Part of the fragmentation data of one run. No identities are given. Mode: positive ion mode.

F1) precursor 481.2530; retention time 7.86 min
123.0830 57
181.0851 100
233.1160 64
309.1726 68
375.2636 54
407.2284 57
421.2327 72
421.2572 78
423.2403 52
445.2800 54

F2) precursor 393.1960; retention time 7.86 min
181.0831 66
197.0739 40
203.1021 70
249.1824 90
261.1404 92
261.1528 72
305.2456 99
333.2058 42
335.2304 74
375.2500 100

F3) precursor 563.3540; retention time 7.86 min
265.1035 68
265.1155 100
267.1407 90
427.2359 71
436.2107 64
505.2883 68
506.2152 61
534.2499 68
545.3402 61
546.2445 61

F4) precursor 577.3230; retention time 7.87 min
384.1988 9
445.2728 10
465.3314 9
504.2692 9
505.3466 8
517.3062 12
519.2883 10
538.3096 9
560.3479 12
577.3212 100

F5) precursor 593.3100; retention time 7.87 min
255.1277 6
295.1536 9
442.1663 7
454.2549 9
461.2498 5
493.3018 7
533.3137 8
557.2835 8
575.2307 6
593.3173 100

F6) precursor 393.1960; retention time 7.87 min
181.0859 100
203.1026 35
249.1822 93
261.1421 73
261.1519 50
305.2463 80
331.2599 60
335.2104 36
335.2274 35
375.2281 37

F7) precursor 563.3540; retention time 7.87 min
105.0720 82
135.1218 98
335.1465 100
352.2216 86
392.2278 82
393.2346 87
399.1900 87
489.2833 87
505.3159 88
545.3386 92

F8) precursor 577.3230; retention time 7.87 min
211.0989 4
316.2015 4
367.2225 5
407.2405 4
505.3370 4
505.3553 4
559.2166 4
559.3412 4
560.2320 4
577.3286 100

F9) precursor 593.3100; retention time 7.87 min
171.0995 7
265.1131 15
279.1429 9
347.1144 13
389.1313 13
423.2113 8
445.2928 9
533.3077 14
575.3051 10
593.3024 100

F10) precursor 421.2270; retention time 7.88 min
315.2411 32
321.2028 31
333.2437 100
359.2490 30
359.2614 52
363.2492 41
363.2666 30
375.2613 33
403.2399 41
403.2575 43

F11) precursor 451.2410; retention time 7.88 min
112.1154 37
279.1559 44
283.1517 36
319.1891 41
333.2131 37
391.2409 46
393.2261 100
393.2762 44
433.2439 38
433.2617 38

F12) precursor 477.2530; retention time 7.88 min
123.0510 55
123.0832 51
185.1416 52
193.0897 45
237.1205 50
389.2719 69
396.2012 44
415.2835 100
417.2249 47
419.2376 59

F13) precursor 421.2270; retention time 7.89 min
123.0389 14
149.0191 21
279.1223 22
315.2364 19
333.2425 100
333.2563 22
359.2566 34
361.2024 24
403.2437 56
421.2209 84

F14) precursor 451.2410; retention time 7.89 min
163.0781 60
219.1326 69
221.1129 71
237.1597 55
251.1304 75
265.1769 68
279.1606 63
319.1857 85
391.2419 100
393.2625 71

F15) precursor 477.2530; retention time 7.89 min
265.2286 18
277.1478 17
375.2546 20
389.2528 22
389.2821 28
415.2826 29
419.2672 29
459.2608 24
459.2883 22
477.2467 100

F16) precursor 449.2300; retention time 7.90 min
221.1199 17
235.1333 17
277.1395 23
335.1841 18
361.2711 18
388.2795 20
389.2299 84
391.2464 61
409.1765 100
431.2765 20

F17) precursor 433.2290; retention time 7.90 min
123.0851 60
142.0571 50
203.1045 51
261.1447 75
261.1548 42
295.1496 78
373.1980 41
373.2203 100
375.2188 53
393.2184 52

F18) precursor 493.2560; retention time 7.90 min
179.1091 12
207.1013 15
224.1437 16
233.1269 13
293.1465 14
321.2019 13
377.2303 17
435.2636 17
475.2607 17
493.2521 100

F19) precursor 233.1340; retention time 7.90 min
79.0512 10
106.0625 48
106.0678 100
107.0739 7
133.0762 6
133.0816 16
134.0598 51
135.0657 7
151.0838 14
158.1081 11

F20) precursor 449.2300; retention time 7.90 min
181.0846 14
335.1824 13
345.2175 11
361.2715 11
389.2329 36
391.2062 11
391.2417 24
409.1746 100
431.2450 17
431.2991 11

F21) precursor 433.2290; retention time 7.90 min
183.0679 29
205.0824 28
219.1168 27
249.1201 52
295.1512 37
347.1649 34
373.1847 26
373.2012 36
375.2093 41
375.2221 100

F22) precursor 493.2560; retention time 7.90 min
123.0868 42
223.0924 39
263.1616 64
279.1569 63
321.1950 39
377.2316 43
433.2286 41
434.2603 43
449.2964 100
475.2703 43

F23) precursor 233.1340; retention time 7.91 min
106.0666 100
107.0739 4
133.0748 14
133.0874 10
134.0600 12
145.0998 5
149.0625 5
150.0959 4
151.0095 7
151.0892 8

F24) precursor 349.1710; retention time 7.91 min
267.1279 7
291.1569 100
291.1932 5
292.1649 26
331.1864 15

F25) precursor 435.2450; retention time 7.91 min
123.0420 20
263.1591 24
321.2116 34
347.2536 25
375.2176 24
377.2311 24
377.2483 50
417.2300 17
417.2629 43
435.2409 100

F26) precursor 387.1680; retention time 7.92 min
175.0132 100
231.0843 25
273.1557 17
275.0689 34
305.8906 20
331.1267 47
331.1393 30
332.1635 26
333.2108 18
347.1926 17

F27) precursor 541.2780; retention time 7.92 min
59.0516 19
117.0860 23
117.0922 49
223.0943 30
317.1606 20
349.2283 22
353.1942 21
369.2299 22
410.2853 27
541.2708 100

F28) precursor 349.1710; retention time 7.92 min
111.0875 5
121.1019 6
235.1354 6
291.1561 100
291.2012 8
292.1609 16
292.1757 6
331.1812 10
331.2036 5
331.2532 5

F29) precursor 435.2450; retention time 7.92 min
206.1329 42
207.1420 52
265.1432 30
347.2561 54
373.2406 42
373.2758 39
376.2179 54
377.2297 100
378.1753 40
417.2202 36

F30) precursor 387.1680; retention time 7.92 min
175.0160 100
231.0726 19
275.0745 39
329.1716 35
331.1241 34
331.1395 57
346.2015 41
347.1822 19
369.1872 19
370.2536 32

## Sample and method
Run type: blank
Data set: CoverCrop RootExudates LCMS/MS DDA
